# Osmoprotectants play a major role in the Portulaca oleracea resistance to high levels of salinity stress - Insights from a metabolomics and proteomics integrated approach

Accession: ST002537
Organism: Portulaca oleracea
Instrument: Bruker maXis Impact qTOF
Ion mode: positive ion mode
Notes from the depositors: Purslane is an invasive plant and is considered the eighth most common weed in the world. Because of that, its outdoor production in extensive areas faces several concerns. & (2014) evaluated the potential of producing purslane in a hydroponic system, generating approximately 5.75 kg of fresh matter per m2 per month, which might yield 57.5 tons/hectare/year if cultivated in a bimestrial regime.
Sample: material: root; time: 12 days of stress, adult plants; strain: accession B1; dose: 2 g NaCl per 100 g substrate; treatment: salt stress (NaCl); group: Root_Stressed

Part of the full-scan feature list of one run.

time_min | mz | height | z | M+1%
16.93 | 616.9 | 1.4e3 | - | -
16.95 | 501.4 | 2.2e3 | - | -
16.95 | 783.0 | 1.4e3 | - | -
16.95 | 391.3 | 2.1e3 | - | -
16.96 | 347.3 | 2.1e3 | - | -
16.96 | 725.0 | 1.4e3 | - | -
16.98 | 425.4 | 1.6e3 | - | -
16.99 | 668.0 | 1.2e3 | - | -
17.00 | 88.0 | 1.5e3 | - | -
17.00 | 610.1 | 1.4e3 | - | -
17.01 | 357.1 | 1.6e3 | - | -
17.01 | 383.3 | 1.6e3 | - | -
17.01 | 385.2 | 1.4e3 | - | -
17.01 | 619.4 | 1.1e3 | - | -
17.02 | 393.3 | 2.7e3 | - | -
17.02 | 611.4 | 2.7e3 | - | -
17.03 | 698.5 | 1.7e3 | - | -
17.03 | 757.0 | 1.3e3 | - | -
17.03 | 311.1 | 2.8e3 | - | -
17.03 | 611.9 | 2.3e3 | - | -
17.03 | 367.1 | 2.2e3 | - | -
17.03 | 372.2 | 1.7e3 | - | -
17.03 | 610.2 | 1.6e3 | - | -
17.03 | 756.5 | 1.6e3 | - | -
17.04 | 339.3 | 1.8e3 | - | -
17.04 | 531.4 | 1.6e3 | - | -
17.05 | 81.0 | 2.1e3 | - | -
17.05 | 524.8 | 1.9e3 | - | -
17.05 | 108.0 | 1.7e3 | - | -
17.05 | 385.3 | 1.5e3 | - | -
17.05 | 783.5 | 1.2e3 | - | -
17.06 | 670.4 | 1.8e3 | - | -
17.06 | 524.3 | 2.4e3 | - | -
17.06 | 430.9 | 2.4e3 | - | -
17.07 | 439.2 | 2.7e3 | - | -
17.07 | 507.1 | 2.0e3 | - | -
17.07 | 626.4 | 1.9e3 | - | -
17.07 | 785.5 | 1.4e3 | - | -
17.07 | 727.5 | 1.3e3 | - | -
17.07 | 232.9 | 2.6e3 | - | -
17.07 | 294.9 | 2.1e3 | - | -
17.07 | 357.1 | 1.6e3 | - | -
17.08 | 310.9 | 2.5e3 | - | -
17.08 | 393.3 | 1.5e3 | - | -
17.08 | 631.4 | 1.5e3 | - | -
17.08 | 582.9 | 1.4e3 | - | -
17.09 | 522.6 | 2.8e3 | - | -
17.09 | 557.1 | 2.2e3 | - | -
17.09 | 647.4 | 1.8e3 | - | -
17.09 | 530.8 | 1.7e3 | - | -
17.10 | 245.0 | 2.0e3 | - | -
17.10 | 598.8 | 1.7e3 | - | -
17.10 | 150.1 | 1.5e3 | - | -
17.10 | 532.3 | 1.2e3 | - | -
17.10 | 455.1 | 2.2e3 | - | -
17.10 | 103.1 | 2.1e3 | - | -
17.10 | 521.8 | 2.0e3 | - | -
17.10 | 677.4 | 1.9e3 | - | -
17.10 | 172.1 | 1.9e3 | - | -
17.10 | 619.4 | 1.6e3 | - | -
17.11 | 259.9 | 1.4e3 | - | -
17.12 | 122.1 | 1.5e3 | - | -
17.12 | 691.4 | 1.3e3 | - | -
17.13 | 124.9 | 2.8e3 | - | -
17.13 | 250.9 | 1.5e3 | - | -
17.13 | 783.0 | 1.4e3 | - | -
17.13 | 343.1 | 1.7e3 | - | -
17.14 | 546.8 | 2.0e3 | - | -
17.14 | 675.4 | 2.0e3 | - | -
17.14 | 371.3 | 1.4e3 | - | -
17.14 | 409.3 | 1.4e3 | - | -
17.14 | 614.8 | 1.4e3 | - | -
17.14 | 630.8 | 1.3e3 | - | -
17.14 | 341.2 | 1.2e3 | - | -
17.15 | 195.1 | 2.2e3 | - | -
17.15 | 562.8 | 1.8e3 | - | -
17.15 | 412.8 | 1.5e3 | - | -
17.15 | 104.1 | 1.5e3 | - | -
17.15 | 616.9 | 1.5e3 | - | -
17.15 | 623.9 | 1.2e3 | - | -
17.15 | 510.8 | 2.4e3 | - | -
17.15 | 232.1 | 1.8e3 | - | -
17.15 | 365.2 | 1.4e3 | - | -
17.15 | 292.8 | 1.4e3 | - | -
17.15 | 646.8 | 1.3e3 | - | -
17.16 | 667.0 | 2.6e3 | - | -
17.16 | 266.8 | 2.2e3 | - | -
17.16 | 603.4 | 1.6e3 | - | -
17.16 | 192.9 | 1.3e3 | - | -
17.17 | 426.8 | 2.7e3 | - | -
17.17 | 665.0 | 2.3e3 | - | -
17.17 | 674.9 | 2.0e3 | - | -
17.17 | 606.4 | 1.6e3 | - | -
17.17 | 551.6 | 1.5e3 | - | -
17.17 | 606.9 | 1.4e3 | - | -
17.18 | 248.9 | 2.6e3 | - | -
17.18 | 610.2 | 1.5e3 | - | -
17.18 | 585.4 | 1.4e3 | - | -
17.18 | 494.6 | 2.0e3 | - | -
17.18 | 471.1 | 1.6e3 | - | -
17.18 | 389.1 | 1.3e3 | - | -
17.18 | 393.3 | 1.1e3 | - | -
17.19 | 325.3 | 2.0e3 | - | -
17.20 | 752.0 | 1.7e3 | - | -
17.20 | 327.1 | 1.9e3 | - | -
17.20 | 265.1 | 1.9e3 | - | -
17.21 | 696.5 | 1.6e3 | - | -
17.22 | 304.9 | 2.8e3 | - | -
17.22 | 531.9 | 2.5e3 | - | -
17.22 | 261.9 | 2.3e3 | - | -
17.22 | 135.9 | 2.3e3 | - | -
17.22 | 449.8 | 1.9e3 | - | -
17.22 | 95.0 | 2.8e3 | - | -
17.22 | 283.9 | 2.6e3 | - | -
17.22 | 157.0 | 2.6e3 | - | -
17.22 | 265.9 | 2.5e3 | - | -
17.22 | 469.8 | 2.4e3 | - | -
17.22 | 184.0 | 2.3e3 | - | -
17.22 | 222.1 | 2.2e3 | - | -
17.22 | 286.9 | 2.2e3 | - | -
17.22 | 244.9 | 1.6e3 | - | -
17.23 | 290.9 | 2.8e3 | - | -
17.23 | 93.0 | 2.7e3 | - | -
17.23 | 306.9 | 2.6e3 | - | -
17.23 | 307.9 | 2.6e3 | - | -
17.23 | 273.9 | 2.0e3 | - | -
17.23 | 313.9 | 1.9e3 | - | -
17.23 | 161.0 | 1.8e3 | - | -
17.23 | 289.9 | 2.8e3 | - | -
17.23 | 79.5 | 2.7e3 | - | -
17.23 | 120.0 | 2.5e3 | - | -
17.23 | 179.0 | 2.4e3 | - | -
17.23 | 80.5 | 2.0e3 | - | -
17.23 | 102.9 | 1.9e3 | - | -
17.23 | 331.9 | 1.9e3 | - | -
17.24 | 159.9 | 1.9e3 | - | -
17.24 | 336.9 | 1.2e3 | - | -
17.24 | 435.8 | 1.2e3 | - | -
17.25 | 104.0 | 2.8e3 | - | -
17.25 | 121.0 | 2.3e3 | - | -
17.25 | 116.5 | 2.2e3 | - | -
17.25 | 107.5 | 2.1e3 | - | -
17.25 | 266.9 | 1.7e3 | - | -
17.25 | 253.0 | 1.6e3 | - | -
17.25 | 197.0 | 2.4e3 | - | -
17.25 | 276.9 | 1.9e3 | - | -
17.25 | 278.9 | 1.9e3 | - | -
17.25 | 318.9 | 1.8e3 | - | -
17.26 | 299.9 | 2.4e3 | - | -
17.26 | 147.0 | 2.2e3 | - | -
17.26 | 138.0 | 2.1e3 | - | -
17.26 | 170.0 | 1.5e3 | - | -
17.26 | 271.9 | 1.8e3 | - | -
17.26 | 258.9 | 1.3e3 | - | -
17.27 | 200.0 | 2.8e3 | - | -
17.27 | 300.9 | 1.9e3 | - | -
17.27 | 77.0 | 1.6e3 | - | -
17.29 | 94.0 | 2.6e3 | - | -
17.30 | 200.0 | 2.7e3 | - | -
17.30 | 123.0 | 2.7e3 | - | -
17.31 | 297.9 | 1.0e3 | - | -
17.31 | 151.9 | 1.6e3 | - | -
17.32 | 277.9 | 1.2e3 | - | -
17.32 | 184.0 | 1.6e3 | - | -
17.33 | 318.9 | 1.7e3 | - | -
17.33 | 130.0 | 1.2e3 | - | -
17.35 | 228.0 | 1.4e3 | - | -
17.35 | 115.0 | 1.3e3 | - | -
17.35 | 172.0 | 2.8e3 | - | -
17.35 | 158.0 | 2.2e3 | - | -
17.35 | 184.0 | 2.1e3 | - | -
17.35 | 323.9 | 1.4e3 | - | -
17.35 | 145.5 | 1.3e3 | - | -
17.36 | 381.8 | 1.5e3 | - | -
17.36 | 104.5 | 2.3e3 | - | -
17.36 | 277.9 | 1.7e3 | - | -
17.36 | 512.8 | 1.5e3 | - | -
17.37 | 115.0 | 1.9e3 | - | -
17.37 | 116.0 | 2.2e3 | - | -
17.38 | 94.0 | 2.5e3 | - | -
17.38 | 196.0 | 2.5e3 | - | -
17.38 | 282.9 | 2.1e3 | - | -
17.38 | 426.8 | 1.8e3 | - | -
17.38 | 258.9 | 1.9e3 | - | -
17.38 | 161.0 | 1.9e3 | - | -
17.39 | 408.8 | 1.5e3 | - | -
17.39 | 453.8 | 1.5e3 | - | -
17.40 | 275.9 | 2.2e3 | - | -
17.40 | 202.0 | 2.1e3 | - | -
17.40 | 161.0 | 1.4e3 | - | -
17.40 | 116.0 | 2.0e3 | - | -
17.41 | 271.8 | 1.5e3 | - | -
17.42 | 77.0 | 1.6e3 | - | -
17.42 | 326.9 | 1.5e3 | - | -
17.42 | 147.0 | 1.3e3 | - | -
17.42 | 175.0 | 2.8e3 | - | -
17.42 | 167.0 | 2.8e3 | - | -
17.42 | 112.0 | 1.5e3 | - | -
17.42 | 115.0 | 1.5e3 | - | -
17.42 | 150.9 | 1.3e3 | - | -
